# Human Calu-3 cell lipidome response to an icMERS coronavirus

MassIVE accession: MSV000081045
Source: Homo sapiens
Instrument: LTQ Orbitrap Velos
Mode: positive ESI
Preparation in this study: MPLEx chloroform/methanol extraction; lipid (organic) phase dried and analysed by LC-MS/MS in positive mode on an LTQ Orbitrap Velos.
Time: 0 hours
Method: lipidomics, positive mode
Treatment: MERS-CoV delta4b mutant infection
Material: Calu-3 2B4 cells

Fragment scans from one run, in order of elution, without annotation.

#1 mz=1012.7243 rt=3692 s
peak	m/z (Th)	abundance [%]
1	365.107	2
2	484.326	2
3	646.380	2
4	850.676	84
5	851.679	42
6	852.685	5
7	1012.730	100

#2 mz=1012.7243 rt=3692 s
peak	m/z (Th)	abundance [%]
1	850.869	100
2	851.855	23

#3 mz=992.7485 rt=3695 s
peak	m/z (Th)	abundance [%]
1	627.618	22
2	801.710	21
3	810.763	35
4	838.961	22
5	843.697	15
6	932.807	24
7	934.837	17
8	939.987	20
9	974.963	100
10	975.862	64

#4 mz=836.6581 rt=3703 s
peak	m/z (Th)	abundance [%]
1	651.733	7
2	652.814	4
3	653.801	8
4	695.799	4
5	776.814	71
6	777.770	100

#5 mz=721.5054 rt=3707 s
peak	m/z (Th)	abundance [%]
1	183.958	100
2	185.047	9
3	579.683	7
4	580.612	35
5	597.482	3
6	661.654	3
7	663.639	3
8	702.669	6
9	703.632	11
10	704.675	4

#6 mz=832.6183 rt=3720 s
peak	m/z (Th)	abundance [%]
1	359.278	15
2	387.329	9
3	420.381	5
4	446.388	37
5	472.427	7
6	474.419	100
7	633.670	4
8	691.683	3
9	788.671	3
10	814.681	18

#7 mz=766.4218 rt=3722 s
peak	m/z (Th)	abundance [%]
1	120.966	27
2	146.982	20
3	164.009	43
4	184.074	100
5	294.316	17
6	295.319	17
7	322.348	12
8	323.351	13
9	707.501	17
10	723.531	43

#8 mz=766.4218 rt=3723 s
peak	m/z (Th)	abundance [%]
1	184.020	11
2	428.426	3
3	625.651	31
4	641.720	12
5	643.761	4
6	668.650	7
7	706.741	3
8	707.633	52
9	723.660	100
10	748.784	6

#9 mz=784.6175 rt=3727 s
peak	m/z (Th)	abundance [%]
1	184.020	27
2	392.385	64
3	393.369	66
4	420.422	41
5	421.390	55
6	422.394	25
7	643.712	82
8	724.651	82
9	725.637	100
10	766.749	24

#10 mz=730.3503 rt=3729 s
peak	m/z (Th)	abundance [%]
1	95.086	4
2	184.073	11
3	294.314	5
4	301.675	3
5	326.266	3
6	339.290	100
7	367.321	25
8	392.293	18
9	453.702	3
10	730.353	90

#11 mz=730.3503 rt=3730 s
peak	m/z (Th)	abundance [%]
1	183.976	2
2	294.348	3
3	339.353	26
4	364.252	20
5	367.383	7
6	390.300	3
7	392.257	100
8	670.627	3
9	711.953	3
10	712.722	18

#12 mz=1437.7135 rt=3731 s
peak	m/z (Th)	abundance [%]
1	413.331	20
2	843.855	23
3	869.772	27
4	875.753	21
5	987.645	18
6	1042.049	19
7	1374.687	20
8	1394.952	23
9	1419.463	100
10	1420.391	32

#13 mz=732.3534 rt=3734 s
peak	m/z (Th)	abundance [%]
1	184.074	91
2	732.355	100

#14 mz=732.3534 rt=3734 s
peak	m/z (Th)	abundance [%]
1	183.978	100
2	392.261	2
3	475.236	3
4	573.683	3
5	633.691	4
6	634.733	5
7	671.709	2
8	672.587	3
9	713.736	8
10	714.814	9

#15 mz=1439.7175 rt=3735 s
peak	m/z (Th)	abundance [%]
1	629.853	48
2	814.850	71
3	816.078	100
4	816.792	97
5	1035.085	60
6	1170.859	46
7	1310.350	49
8	1336.272	47
9	1378.023	60
10	1421.433	83

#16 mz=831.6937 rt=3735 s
peak	m/z (Th)	abundance [%]
1	184.019	100
2	414.349	4
3	669.789	5
4	689.790	2
5	690.713	4
6	707.726	2
7	787.709	15
8	788.706	28
9	813.204	3
10	813.826	37

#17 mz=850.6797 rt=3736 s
peak	m/z (Th)	abundance [%]
1	183.999	16
2	709.728	100
3	710.375	3
4	790.737	13
5	791.714	15

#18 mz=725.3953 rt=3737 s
peak	m/z (Th)	abundance [%]
1	333.385	28
2	340.053	27
3	351.428	100
4	706.668	3
5	708.307	33

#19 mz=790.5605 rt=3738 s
peak	m/z (Th)	abundance [%]
1	184.037	100
2	185.012	10
3	605.640	44
4	649.713	3
5	666.734	7
6	771.819	2
7	772.845	2

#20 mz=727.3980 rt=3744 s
peak	m/z (Th)	abundance [%]
1	340.103	24
2	342.165	12
3	351.386	100
4	353.408	56
5	364.398	14
6	667.712	15
7	668.778	37
8	709.124	18
9	709.864	54
10	710.564	47

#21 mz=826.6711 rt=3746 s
peak	m/z (Th)	abundance [%]
1	184.007	60
2	221.979	4
3	627.643	17
4	683.684	2
5	684.820	5
6	685.722	100
7	725.600	9
8	766.707	12
9	767.664	11
10	808.822	2

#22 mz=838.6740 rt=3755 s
peak	m/z (Th)	abundance [%]
1	183.997	5
2	654.650	9
3	656.712	15
4	657.756	8
5	658.748	11
6	659.750	23
7	677.752	9
8	715.692	6
9	779.715	16
10	780.697	100

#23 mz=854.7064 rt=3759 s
peak	m/z (Th)	abundance [%]
1	104.107	3
2	120.966	7
3	125.000	6
4	146.982	10
5	184.074	100
6	185.077	27
7	186.078	14
8	671.615	11
9	672.620	55
10	796.609	3

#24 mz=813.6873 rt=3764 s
peak	m/z (Th)	abundance [%]
1	184.074	100
2	252.269	10
3	253.273	10
4	264.269	55
5	265.272	62
6	266.275	22
7	631.622	12
8	632.626	28
9	633.631	20
10	634.643	8

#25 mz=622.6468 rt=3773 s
peak	m/z (Th)	abundance [%]
1	266.285	17
2	267.289	2
3	284.296	1
4	296.332	2
5	356.354	2
6	366.374	2
7	604.597	5
8	604.673	1
9	605.597	1
10	622.651	100

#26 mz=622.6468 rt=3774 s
peak	m/z (Th)	abundance [%]
1	604.045	6
2	604.800	100
3	605.774	8

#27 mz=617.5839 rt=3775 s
peak	m/z (Th)	abundance [%]
1	250.246	18
2	264.255	15
3	265.257	11
4	279.287	31
5	307.320	41
6	335.372	31
7	559.656	7
8	581.643	7
9	598.713	32
10	599.679	100

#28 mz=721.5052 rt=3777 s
peak	m/z (Th)	abundance [%]
1	184.025	100
2	185.039	8
3	580.725	7
4	597.694	4
5	606.767	5
6	660.796	3
7	661.683	8
8	702.791	10
9	703.754	19
10	704.649	5

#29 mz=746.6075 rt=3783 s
peak	m/z (Th)	abundance [%]
1	184.020	100
2	184.860	2
3	605.664	81
4	703.541	6
5	727.842	2
6	728.774	4

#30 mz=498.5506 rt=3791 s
peak	m/z (Th)	abundance [%]
1	240.491	10
2	241.463	9
3	268.494	17
4	269.464	21
5	296.472	10
6	297.468	17
7	479.730	100

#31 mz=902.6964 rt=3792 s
peak	m/z (Th)	abundance [%]
1	183.983	100
2	592.611	10
3	717.771	4
4	719.756	5
5	842.006	10
6	842.663	81
7	843.707	18
8	883.886	7
9	884.853	12
10	885.830	5

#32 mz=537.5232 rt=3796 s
peak	m/z (Th)	abundance [%]
1	113.075	14
2	127.069	21
3	141.102	21
4	155.088	29
5	169.103	27
6	225.222	46
7	239.265	29
8	263.289	44
9	281.282	100
10	297.317	51

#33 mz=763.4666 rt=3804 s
peak	m/z (Th)	abundance [%]
1	184.009	44
2	322.020	27
3	389.436	53
4	406.855	8
5	407.477	100
6	620.710	9
7	621.679	33
8	622.687	17
9	745.830	10
10	746.519	15

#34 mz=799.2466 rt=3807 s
peak	m/z (Th)	abundance [%]
1	146.982	26
2	184.074	100
3	185.077	8
4	264.269	3
5	593.587	19
6	594.591	8
7	615.568	8
8	616.571	3
9	739.562	36
10	740.565	14

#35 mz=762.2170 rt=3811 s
peak	m/z (Th)	abundance [%]
1	184.002	78
2	281.017	57
3	282.042	48
4	283.003	87
5	431.097	50
6	433.104	30
7	505.144	70
8	506.145	48
9	507.149	74
10	620.658	100

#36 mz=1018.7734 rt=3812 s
peak	m/z (Th)	abundance [%]
1	497.662	39
2	522.661	53
3	523.717	53
4	676.796	14
5	838.963	16
6	856.777	31
7	958.859	23
8	960.826	21
9	1000.828	100
10	1001.716	17

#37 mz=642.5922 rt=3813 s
peak	m/z (Th)	abundance [%]
1	264.269	5
2	267.289	6
3	278.283	5
4	292.300	6
5	353.398	7
6	399.404	10
7	400.411	6
8	455.467	5
9	606.609	7
10	624.621	100

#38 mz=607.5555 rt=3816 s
peak	m/z (Th)	abundance [%]
1	247.265	27
2	248.273	23
3	265.282	100
4	266.285	93
5	267.271	40
6	268.281	31
7	322.346	20
8	341.392	19
9	342.359	22
10	532.632	19

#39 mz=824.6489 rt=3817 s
peak	m/z (Th)	abundance [%]
1	146.982	77
2	184.074	100
3	264.270	30
4	278.285	56
5	292.301	89
6	293.304	24
7	619.604	50
8	641.587	27
9	765.579	99
10	766.582	52

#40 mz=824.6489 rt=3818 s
peak	m/z (Th)	abundance [%]
1	619.819	3
2	632.829	4
3	641.847	3
4	644.818	60
5	646.821	7
6	662.801	24
7	683.783	5
8	765.672	100
9	766.408	3
10	781.686	7

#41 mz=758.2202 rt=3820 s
peak	m/z (Th)	abundance [%]
1	149.045	68
2	184.074	26
3	221.085	54
4	225.043	33
5	281.052	100
6	299.062	87
7	341.018	71
8	355.071	55
9	359.029	66
10	415.038	66

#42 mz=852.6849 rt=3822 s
peak	m/z (Th)	abundance [%]
1	125.000	3
2	146.982	2
3	184.074	100
4	793.601	3
5	852.691	60

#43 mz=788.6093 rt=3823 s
peak	m/z (Th)	abundance [%]
1	183.973	100
2	184.918	2
3	603.555	14
4	645.709	3
5	646.696	15
6	647.686	29
7	729.594	2
8	769.758	3
9	770.753	5

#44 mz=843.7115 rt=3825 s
peak	m/z (Th)	abundance [%]
1	183.994	100
2	184.989	12
3	186.031	4
4	658.740	8
5	719.735	10
6	783.805	7
7	784.790	8
8	785.751	3
9	825.726	27
10	826.737	3

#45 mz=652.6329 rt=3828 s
peak	m/z (Th)	abundance [%]
1	95.085	6
2	266.286	10
3	284.296	18
4	285.299	5
5	294.316	12
6	312.327	23
7	330.337	6
8	340.357	10
9	368.391	6
10	634.650	100

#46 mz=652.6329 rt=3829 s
peak	m/z (Th)	abundance [%]
1	312.379	3
2	594.672	2
3	616.725	3
4	633.761	8
5	634.709	100
6	635.519	11

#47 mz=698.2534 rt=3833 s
peak	m/z (Th)	abundance [%]
1	147.066	10
2	149.045	49
3	207.033	15
4	221.085	100
5	225.043	62
6	239.096	37
7	281.052	38
8	295.104	37
9	299.062	31
10	369.123	14

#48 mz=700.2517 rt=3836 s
peak	m/z (Th)	abundance [%]
1	149.045	61
2	221.085	100
3	222.085	26
4	223.081	31
5	225.043	62
6	227.040	21
7	239.095	36
8	281.052	27
9	295.104	24
10	299.062	26

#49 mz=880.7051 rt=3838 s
peak	m/z (Th)	abundance [%]
1	125.000	3
2	184.074	100
3	185.077	19
4	186.078	6

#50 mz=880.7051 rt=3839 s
peak	m/z (Th)	abundance [%]
1	184.025	100
2	185.021	22
3	186.061	4
4	739.860	8
5	798.682	6
6	820.650	10
7	821.692	10
8	837.738	7
9	862.894	8
10	871.162	4

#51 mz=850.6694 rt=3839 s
peak	m/z (Th)	abundance [%]
1	146.982	20
2	164.009	14
3	184.074	50
4	645.619	29
5	667.602	21
6	687.630	7
7	709.612	15
8	791.594	100
9	792.597	15
10	850.669	42

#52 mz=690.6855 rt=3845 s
peak	m/z (Th)	abundance [%]
1	184.074	17
2	453.326	14
3	549.568	8
4	565.424	100
5	579.437	50
6	630.642	10
7	632.749	67
8	671.784	10
9	672.799	50
10	673.792	24

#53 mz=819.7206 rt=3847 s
peak	m/z (Th)	abundance [%]
1	183.983	100
2	184.989	25
3	185.967	8
4	801.784	13

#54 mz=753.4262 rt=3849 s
peak	m/z (Th)	abundance [%]
1	339.970	23
2	361.366	38
3	379.380	100
4	735.543	5
5	736.409	17

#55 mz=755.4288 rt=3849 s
peak	m/z (Th)	abundance [%]
1	340.007	21
2	342.013	24
3	361.323	49
4	362.382	17
5	363.361	28
6	379.346	100
7	380.396	47
8	381.361	85
9	737.799	19
10	738.453	42

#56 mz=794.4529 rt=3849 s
peak	m/z (Th)	abundance [%]
1	120.966	7
2	146.982	13
3	164.009	11
4	184.074	100
5	185.077	3
6	264.269	3
7	589.557	3
8	631.605	3
9	735.531	10
10	751.562	11

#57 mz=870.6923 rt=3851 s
peak	m/z (Th)	abundance [%]
1	184.011	100
2	606.522	3
3	685.753	4
4	772.822	2
5	810.774	10
6	811.770	7
7	827.694	6
8	852.894	3

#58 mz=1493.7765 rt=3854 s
peak	m/z (Th)	abundance [%]
1	573.904	26
2	719.612	37
3	746.749	26
4	775.755	35
5	877.493	88
6	891.505	100
7	893.643	65
8	895.505	38
9	920.724	41
10	1476.142	50

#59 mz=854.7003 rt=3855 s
peak	m/z (Th)	abundance [%]
1	184.030	71
2	184.985	5
3	711.780	6
4	712.941	14
5	713.776	100
6	794.748	4
7	795.804	3

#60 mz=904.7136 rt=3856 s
peak	m/z (Th)	abundance [%]
1	184.024	100
2	520.502	5
3	592.656	9
4	721.741	6
5	763.861	13
6	843.684	6
7	844.756	27
8	845.814	9
9	886.846	6
10	887.831	5
